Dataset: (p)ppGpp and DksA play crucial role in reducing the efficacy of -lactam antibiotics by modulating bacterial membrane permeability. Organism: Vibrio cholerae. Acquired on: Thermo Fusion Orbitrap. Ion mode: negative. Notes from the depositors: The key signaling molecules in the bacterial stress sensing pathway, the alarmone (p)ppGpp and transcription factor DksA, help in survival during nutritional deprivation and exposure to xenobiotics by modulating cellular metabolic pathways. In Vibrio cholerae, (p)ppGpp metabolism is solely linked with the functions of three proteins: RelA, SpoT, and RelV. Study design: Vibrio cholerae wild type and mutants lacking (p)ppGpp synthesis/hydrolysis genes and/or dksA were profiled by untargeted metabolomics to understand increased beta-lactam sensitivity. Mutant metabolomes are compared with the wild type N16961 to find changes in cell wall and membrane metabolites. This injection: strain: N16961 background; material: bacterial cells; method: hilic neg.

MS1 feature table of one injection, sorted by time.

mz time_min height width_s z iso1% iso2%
215.0328 7.82 5.6e3 67 - - -
458.8262 7.82 5.3e3 12 - - -
254.9422 7.85 1.2e4 48 - - -
312.8435 7.85 7.8e3 32 - - -
296.9528 7.85 5.9e3 42 - - -
256.9394 7.85 5.2e3 23 - - -
280.9086 7.85 4.9e3 53 - - -
157.9941 7.88 5.6e4 732 - - -
278.9293 7.88 4.3e4 180 - - -
294.9605 7.88 1.6e4 133 - - -
191.0197 7.88 1.2e4 111 - - -
450.8963 7.91 1.2e4 74 - - -
474.9408 7.91 9.6e3 67 - - -
556.8866 7.91 8.9e3 53 - - -
436.8624 7.91 6.6e3 65 - - -
490.9147 7.91 6.4e3 14 - - -
134.8647 7.91 5.8e3 122 - - -
378.9045 7.91 5.2e3 244 - - -
494.8210 7.91 5.0e3 14 - - -
94.9249 7.94 2.7e4 99 - - -
434.2663 7.94 2.0e4 225 - - -
417.3224 7.94 1.6e4 122 - - -
458.9095 7.94 1.4e4 44 - - -
232.9755 7.94 9.0e3 127 - - -
592.7980 7.94 6.0e3 26 - - -
580.8479 7.94 5.1e3 26 - - -
146.0457 7.97 1.2e4 62 - - -
314.8407 7.97 8.0e3 39 - - -
372.8645 7.97 7.1e3 51 - - -
508.7975 7.97 6.8e3 64 - - -
225.1861 7.97 6.2e3 134 - - -
426.8517 7.97 6.2e3 60 - - -
78.9187 7.97 6.2e3 33 - - -
532.8996 7.97 5.7e3 30 - - -
180.0877 7.97 5.2e3 94 - - -
214.8663 8.00 6.1e3 46 - - -
134.8945 8.03 4.6e4 80 - - -
352.9192 8.03 1.3e4 53 - - -
154.9281 8.03 7.7e3 58 - - -
400.8676 8.03 7.0e3 42 - - -
318.8644 8.03 6.6e3 71 - - -
470.8415 8.03 5.1e3 37 - - -
236.9186 8.06 2.1e4 118 - - -
154.0621 8.06 1.6e4 90 - - -
416.8988 8.06 9.4e3 51 - - -
392.8545 8.06 7.8e3 67 - - -
492.8238 8.06 6.3e3 25 - - -
272.9135 8.06 6.0e3 60 - - -
130.9571 8.06 5.7e3 28 - - -
394.9298 8.06 5.4e3 48 - - -
410.8203 8.09 7.1e3 60 - - -
330.8720 8.09 6.1e3 58 - - -
606.7756 8.09 5.8e3 67 - - -
389.2911 8.12 3.9e4 260 - - -
374.2451 8.12 1.9e4 145 1 23 -
510.7948 8.12 5.6e3 113 - - -
111.0086 8.12 5.2e3 157 - - -
498.8443 8.12 4.8e3 35 - - -
130.0872 8.15 2.8e4 352 - - -
473.2184 8.15 1.6e4 161 - - -
410.8780 8.15 6.0e3 35 - - -
157.0516 8.15 4.9e3 19 - - -
89.0242 8.18 5.2e4 55 - - -
98.9667 8.18 4.8e4 48 - - -
194.9466 8.18 1.6e4 108 - - -
434.8647 8.18 1.2e4 58 - - -
314.9058 8.18 8.4e3 41 - - -
143.9154 8.18 7.4e3 92 - - -
568.8186 8.18 5.6e3 39 - - -
426.7941 8.20 8.5e3 119 - - -
490.8315 8.20 8.0e3 95 - - -
135.8946 8.20 7.3e3 149 - - -
486.8154 8.20 6.1e3 76 - - -
276.9499 8.20 5.0e3 21 - - -
404.8123 8.20 5.0e3 14 - - -
144.0664 8.20 5.0e3 78 - - -
630.8193 8.23 8.3e3 48 - - -
534.8395 8.23 5.9e3 39 - - -
514.8759 8.23 5.7e3 78 - - -
159.1138 8.26 7.9e3 9 - - -
214.9496 8.26 5.6e3 58 - - -
86.0245 8.26 5.0e3 64 - - -
254.8848 8.29 3.0e4 221 - - -
376.9063 8.29 2.4e4 379 - - -
334.8958 8.29 1.4e4 290 - - -
532.8419 8.29 1.1e4 99 - - -
412.8829 8.29 8.0e3 99 - - -
162.9398 8.29 5.8e3 150 - - -
218.0065 8.32 5.7e3 33 - - -
123.0086 8.32 5.4e3 81 - - -
101.0242 8.35 4.9e4 92 - - -
115.0035 8.35 1.3e4 104 - - -
87.0449 8.35 7.1e3 35 - - -
306.8353 8.35 6.8e3 136 - - -
490.7740 8.35 5.1e3 81 - - -
134.0174 8.35 5.0e3 58 - - -
169.0869 8.38 6.5e3 262 - - -
185.0819 8.38 6.3e3 64 - - -
177.0920 8.38 4.9e3 71 - - -
131.0824 8.41 1.8e4 27 - - -
88.0402 8.41 1.5e4 333 - - -
378.8856 8.41 8.0e3 60 - - -
166.0509 8.41 7.8e3 69 - - -
412.8178 8.41 7.2e3 72 - - -
572.7774 8.41 5.0e3 51 - - -
510.8601 8.41 5.0e3 103 - - -
408.8283 8.44 9.5e3 221 - - -
290.8614 8.44 7.0e3 69 - - -
264.9136 8.44 6.5e3 118 - - -
280.9274 8.47 8.5e3 43 - - -
191.1077 8.47 6.0e3 235 - - -
588.8086 8.47 5.4e3 48 - - -
220.7928 8.47 4.9e3 27 - - -
246.0499 8.50 6.5e3 18 - - -
147.0297 8.50 6.2e3 41 - - -
474.2218 8.50 5.3e3 168 - - -
224.7904 8.50 4.8e3 71 - - -
227.1014 8.53 2.2e4 12 - - -
203.0569 8.53 1.3e4 14 - - -
256.8820 8.53 1.2e4 175 - - -
213.1860 8.53 6.7e3 46 - - -
127.0763 8.53 5.1e3 67 - - -
243.0754 8.56 2.8e4 12 - - -
219.0308 8.56 1.4e4 14 - - -
85.0293 8.56 5.7e3 110 - - -
245.0546 8.56 5.4e3 7 - - -
352.8619 8.59 2.3e4 498 - - -
269.2124 8.59 2.2e4 723 1 20 -
390.2945 8.59 9.6e3 149 - - -
114.0559 8.59 7.5e3 152 - - -
254.2208 8.62 1.8e4 421 - - -
271.0816 8.62 9.5e3 12 - - -
502.7243 8.62 5.5e3 69 - - -
116.0715 8.65 1.9e4 386 - - -
474.8834 8.65 1.3e4 193 - - -
247.0371 8.65 7.7e3 14 - - -
255.1076 8.65 5.4e3 7 - - -
130.9571 8.65 5.3e3 117 - - -
314.9803 8.65 5.1e3 23 - - -
170.9021 8.71 1.2e4 134 - - -
330.8797 8.71 8.6e3 99 - - -
152.0464 8.71 5.3e3 78 - - -
176.8433 8.74 1.5e4 402 - - -
180.8400 8.74 1.0e4 159 - - -
246.8716 8.74 7.5e3 92 - - -
506.8054 8.74 7.3e3 58 - - -
468.8679 8.74 6.4e3 241 - - -
141.0920 8.74 6.0e3 101 - - -
248.8688 8.74 5.9e3 87 - - -
135.0310 8.74 5.0e3 44 - - -
157.1233 8.77 3.4e4 290 - - -
550.8137 8.77 8.9e3 166 - - -
312.8487 8.77 7.3e3 152 - - -
370.8907 8.80 7.5e3 265 - - -
588.8085 8.80 5.9e3 37 - - -
83.0249 8.82 3.3e4 103 - - -
354.8594 8.82 1.3e4 459 - - -
388.8384 8.82 7.4e3 80 - - -
112.0402 8.82 5.8e3 83 - - -
120.0565 8.82 5.4e3 373 - - -
362.9379 8.82 4.8e3 23 - - -
310.8513 8.85 1.2e4 217 - - -
460.9152 8.85 4.9e3 58 - - -
115.0399 8.88 3.8e4 71 - - -
232.8374 8.88 7.9e3 110 - - -
272.8381 8.88 5.7e3 120 - - -
89.0242 8.91 5.8e4 28 - - -
270.9161 8.91 1.3e4 223 - - -
279.2332 8.91 5.7e3 373 - - -
468.7923 8.91 4.8e3 32 - - -
106.0409 8.94 2.4e4 377 - - -
588.7512 8.94 6.2e3 57 - - -
432.8728 9.00 8.1e3 230 - - -
247.1705 9.03 1.7e4 278 - - -
344.8487 9.06 9.7e3 326 - - -
380.8895 9.06 5.1e3 25 - - -
228.2051 9.09 1.4e4 217 - - -
346.8460 9.12 8.5e3 51 - - -
98.9667 9.15 5.6e4 60 - - -
134.0471 9.15 4.0e4 80 - - -
339.2002 9.15 6.6e3 186 - - -
157.0514 9.15 5.4e3 23 - - -
212.8741 9.18 8.5e3 149 - - -
444.8232 9.18 7.1e3 44 - - -
129.0192 9.18 5.4e3 106 - - -
172.1059 9.18 5.2e3 74 - - -
514.8185 9.18 4.9e3 69 - - -
178.8404 9.21 1.1e4 115 - - -
125.8996 9.21 5.4e3 37 - - -
143.0712 9.24 4.2e4 157 - - -
230.8403 9.24 1.0e4 113 - - -
416.8413 9.24 6.3e3 126 - - -
140.0352 9.24 5.4e3 41 - - -
530.8500 9.24 5.3e3 103 - - -
108.9018 9.27 5.1e4 83 - - -
328.8174 9.27 1.3e4 273 - - -
222.7913 9.27 5.0e3 25 - - -
220.7929 9.30 5.6e3 46 - - -
382.8864 9.30 5.4e3 50 - - -
311.1689 9.33 3.7e4 363 - - -
348.7863 9.33 5.1e3 50 - - -
550.7955 9.33 4.9e3 78 - - -
127.0011 9.36 4.8e4 11 - - -
375.2486 9.36 5.3e3 58 - - -
322.8015 9.36 5.2e3 97 - - -
214.9495 9.36 5.1e3 11 - - -
108.9018 9.39 5.2e4 9 - - -
115.0399 9.39 4.0e4 42 - - -
326.1879 9.39 6.9e3 143 - - -
352.2132 9.42 6.1e3 78 - - -
435.2697 9.44 5.9e3 205 - - -
213.1860 9.44 5.5e3 74 - - -
101.0242 9.47 4.8e4 46 - - -
328.8748 9.47 5.8e3 25 - - -
338.7755 9.47 5.0e3 23 - - -
312.1722 9.50 8.3e3 157 - - -
127.0011 9.53 4.5e4 9 - - -
362.9380 9.53 8.0e3 25 - - -
410.8264 9.56 5.6e3 30 - - -
404.8124 9.59 7.5e3 103 - - -
122.0246 9.65 5.6e4 280 - - -
108.9018 9.65 5.6e4 50 - - -
127.0011 9.65 4.9e4 55 - - -
670.8376 9.65 5.5e3 97 - - -
221.0667 9.65 4.8e3 71 - - -
135.9208 9.68 9.6e3 363 - - -
165.0407 9.68 7.9e3 455 - - -
165.0192 9.71 2.3e4 712 - - -
482.7610 9.71 6.0e3 108 - - -
490.8315 9.71 4.9e3 30 - - -
178.8429 9.74 1.5e4 177 - - -
178.0621 9.74 5.2e3 19 - - -
632.8163 9.74 4.8e3 19 - - -
89.0242 9.77 5.6e4 37 - - -
133.0141 9.77 4.2e4 138 - - -
134.8945 9.77 3.6e4 34 - - -
202.9604 9.77 5.5e3 129 - - -
90.9356 9.80 6.7e3 135 - - -
338.7754 9.80 5.0e3 7 - - -
420.7786 9.83 4.9e3 134 - - -
380.8894 9.86 5.1e3 50 - - -
392.8545 9.86 4.9e3 42 - - -
136.9226 9.89 5.9e3 223 - - -
265.1481 9.95 5.9e3 214 - - -
130.0409 9.95 5.5e3 89 - - -
113.0606 9.98 7.0e3 221 - - -
384.7839 9.98 6.4e3 94 - - -
386.7814 9.98 5.6e3 64 - - -
312.8436 9.98 5.2e3 23 - - -
269.2488 10.01 7.2e3 159 - - -
152.0464 10.01 5.5e3 51 - - -
270.2158 10.01 5.3e3 27 - - -
354.8411 10.03 5.1e3 44 - - -
346.9284 10.03 4.9e3 35 - - -
115.0399 10.06 3.7e4 18 - - -
452.8365 10.06 1.0e4 157 - - -
128.9594 10.06 8.1e3 62 - - -
408.7710 10.06 6.4e3 200 - - -
392.7970 10.06 5.5e3 152 - - -
143.9155 10.06 4.8e3 9 - - -
325.1845 10.12 2.3e4 317 - - -
484.7583 10.12 5.0e3 41 - - -
450.8386 10.18 1.4e4 329 - - -
141.0920 10.18 6.9e3 43 - - -
514.8184 10.18 5.8e3 69 - - -
312.9326 10.18 5.1e3 53 - - -
322.7442 10.24 5.8e3 289 - - -
143.0712 10.27 3.7e4 28 - - -
296.9013 10.30 1.4e4 293 - - -
320.8043 10.36 5.3e3 140 - - -
134.0471 10.39 4.4e4 51 - - -
215.0328 10.39 5.8e3 35 - - -
508.7996 10.39 5.4e3 32 - - -
304.8562 10.39 5.0e3 149 - - -
180.8399 10.42 1.1e4 32 - - -
241.2174 10.42 1.1e4 248 - - -
121.0391 10.42 6.3e3 74 - - -
662.7671 10.42 5.2e3 55 - - -
115.0399 10.45 4.3e4 14 1 8 -
566.7877 10.45 8.6e3 334 - - -
183.1026 10.45 5.8e3 189 - - -
129.0192 10.45 5.7e3 145 - - -
96.9599 10.45 5.4e3 200 - - -
334.8384 10.48 9.2e3 200 - - -
530.8499 10.48 5.5e3 46 - - -
410.8264 10.51 4.8e3 37 - - -
470.7899 10.54 4.9e3 27 - - -
153.0304 10.57 7.7e3 149 - - -
161.9445 10.57 5.9e3 221 - - -
428.8569 10.60 6.3e3 349 - - -
566.7694 10.60 5.8e3 19 - - -
354.8201 10.60 5.1e3 23 - - -
228.0082 10.60 5.0e3 30 - - -
148.0515 10.63 6.7e3 283 - - -
162.9398 10.63 4.8e3 60 - - -
115.0399 10.65 4.1e4 30 - - -
127.0011 10.65 4.0e4 12 - - -
297.1532 10.65 1.5e4 407 - - -
123.0279 10.65 5.2e3 136 - - -
574.8398 10.65 4.8e3 9 - - -
83.0249 10.68 3.8e4 99 - - -
127.0011 10.74 4.2e4 9 - - -
135.0310 10.74 4.9e3 56 - - -
236.8613 10.77 9.7e3 244 - - -
436.8705 10.77 5.4e3 127 - - -
98.9667 10.80 5.2e4 122 - - -
326.1108 10.80 6.8e3 90 - - -
180.8397 10.80 6.5e3 7 - - -
372.8127 10.80 6.2e3 425 - - -
177.0920 10.80 5.0e3 62 - - -
368.8932 10.83 1.5e4 535 - - -
141.0920 10.83 5.4e3 270 - - -
134.0471 10.86 3.9e4 35 - - -
630.8199 10.86 5.0e3 26 - - -
127.0763 10.89 5.7e3 120 - - -
640.7202 10.89 5.5e3 19 - - -
442.8259 10.92 8.7e3 23 - - -
524.7716 10.92 8.3e3 69 - - -
180.8398 10.92 7.5e3 14 - - -
490.9148 10.95 7.8e3 117 - - -
348.7863 10.95 6.3e3 151 - - -
530.8500 10.95 5.5e3 151 - - -
127.0011 10.98 4.3e4 10 - - -
312.9269 10.98 5.2e3 62 - - -
556.8865 10.98 4.9e3 135 - - -
141.0304 11.01 5.2e3 28 - - -
101.0242 11.04 5.3e4 136 1 7 -
83.0249 11.04 4.0e4 12 - - -
134.8945 11.04 3.5e4 156 - - -
127.0011 11.06 4.5e4 9 - - -
143.0712 11.06 4.3e4 48 - - -
115.0399 11.06 4.2e4 7 - - -
392.7971 11.06 6.7e3 131 - - -
416.8413 11.09 6.6e3 207 - - -
286.8901 11.12 2.2e4 663 - - -
566.7696 11.12 4.8e3 32 - - -
83.0249 11.15 4.1e4 11 - - -
378.8647 11.15 5.8e3 96 - - -
248.8115 11.18 9.7e3 149 - - -
132.0566 11.18 6.4e3 285 - - -
132.0201 11.18 5.0e3 9 - - -
352.9971 11.18 4.8e3 44 - - -
526.7690 11.24 8.7e3 205 - - -
122.0358 11.27 9.7e3 48 - - -
136.0515 11.27 9.4e3 142 - - -
107.0249 11.27 9.3e3 49 - - -
134.9444 11.27 6.6e3 76 - - -
157.0519 11.27 4.9e3 39 - - -
130.0409 11.30 5.2e3 67 - - -
620.7569 11.30 5.1e3 16 - - -
392.9378 11.33 1.3e4 620 - - -
180.8398 11.33 8.7e3 16 - - -
384.7839 11.36 4.8e3 59 - - -
372.8312 11.39 5.0e3 97 - - -
164.0208 11.42 5.1e3 101 - - -
376.9637 11.45 4.9e3 53 - - -
83.0249 11.48 4.2e4 29 - - -
215.0099 11.48 6.3e3 256 - - -
136.9414 11.48 5.2e3 458 - - -
272.9135 11.48 5.1e3 82 - - -
502.7897 11.48 4.9e3 52 - - -
180.8400 11.51 8.1e3 94 - - -
522.7795 11.51 5.8e3 103 - - -
162.9398 11.51 5.2e3 30 - - -
94.0296 11.51 5.0e3 120 - - -
134.0471 11.54 4.1e4 48 - - -
127.0011 11.54 3.9e4 25 - - -
420.7213 11.54 5.9e3 170 - - -
115.0035 11.54 5.8e3 224 - - -
564.7900 11.57 9.9e3 400 - - -
115.0399 11.60 4.9e4 36 - - -
338.7754 11.63 5.9e3 149 - - -
482.7609 11.66 5.6e3 11 - - -
270.2158 11.69 5.1e3 25 - - -
114.9801 11.72 1.8e4 470 - - -
161.0454 11.72 1.1e4 324 - - -
215.0328 11.72 5.1e3 135 - - -
98.9667 11.75 5.1e4 14 - - -
320.7469 11.75 5.5e3 218 - - -
123.0279 11.81 6.4e3 218 - - -
328.8228 11.84 8.3e3 230 - - -
124.0515 11.84 6.0e3 294 - - -
518.6984 11.86 5.0e3 73 - - -
112.0402 11.89 8.0e3 131 - - -
265.1482 11.89 5.9e3 37 - - -
670.8377 11.89 5.5e3 138 - - -
662.7671 11.89 5.3e3 113 - - -
686.8117 11.89 5.0e3 46 - - -
238.8011 11.92 5.4e3 244 - - -
135.0311 11.92 5.0e3 16 - - -
115.0399 11.95 4.4e4 21 - - -
140.0352 11.95 4.9e3 83 - - -
127.0011 11.98 3.7e4 21 - - -
572.8605 11.98 9.4e3 358 - - -
490.7740 11.98 6.2e3 195 - - -
624.7464 12.01 6.8e3 184 - - -
378.9045 12.01 5.0e3 60 - - -
418.7240 12.04 5.4e3 76 - - -
648.7909 12.04 5.3e3 87 - - -
119.9468 12.04 5.0e3 18 - - -
